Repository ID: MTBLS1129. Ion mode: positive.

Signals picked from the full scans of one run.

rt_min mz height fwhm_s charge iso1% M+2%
2.80 495.768 4.6e3 2 2 64 -
2.80 875.445 4.6e3 2 - - -
2.80 590.036 4.5e3 2 - - -
2.80 756.720 4.0e3 1 3 112 -
2.80 794.438 1.1e4 3 2 78 -
2.80 522.634 1.0e4 2 3 87 -
2.80 640.339 9.8e3 2 - - -
2.80 462.252 7.0e3 2 - - -
2.80 515.230 7.0e3 2 3 86 -
2.80 535.015 6.2e3 1 2 70 -
2.80 537.290 6.1e3 2 3 55 -
2.80 533.616 5.6e3 2 - - -
2.80 526.282 5.1e3 2 - - -
2.80 589.781 4.4e3 3 2 90 -
2.80 805.432 4.4e3 2 2 83 -
2.80 655.986 4.3e3 2 - - -
2.81 525.781 2.1e4 2 - - -
2.81 525.529 2.0e4 2 2 67 -
2.81 700.365 1.6e4 2 3 109 -
2.81 640.140 9.8e3 2 - - -
2.81 501.290 8.2e3 3 2 62 -
2.81 521.258 7.6e3 2 - - -
2.81 522.963 6.9e3 3 - - -
2.81 717.498 6.6e3 3 - - -
2.81 611.309 6.4e3 3 - - -
2.81 741.349 5.5e3 3 1 69 -
2.81 640.543 5.5e3 2 - - -
2.81 763.880 4.9e3 2 - - -
2.81 218.977 4.4e3 4 - - -
2.81 618.292 1.9e4 3 - - -
2.81 529.964 1.2e4 3 - - -
2.81 741.548 1.1e4 2 - - -
2.81 530.250 9.5e3 2 - - -
2.81 391.174 8.8e3 2 2 40 -
2.81 618.625 8.6e3 3 - - -
2.81 634.773 6.3e3 2 - - -
2.81 529.821 5.9e3 3 - - -
2.81 611.513 5.6e3 2 - - -
2.81 218.154 5.4e3 4 - - -
2.81 764.130 5.1e3 2 - - -
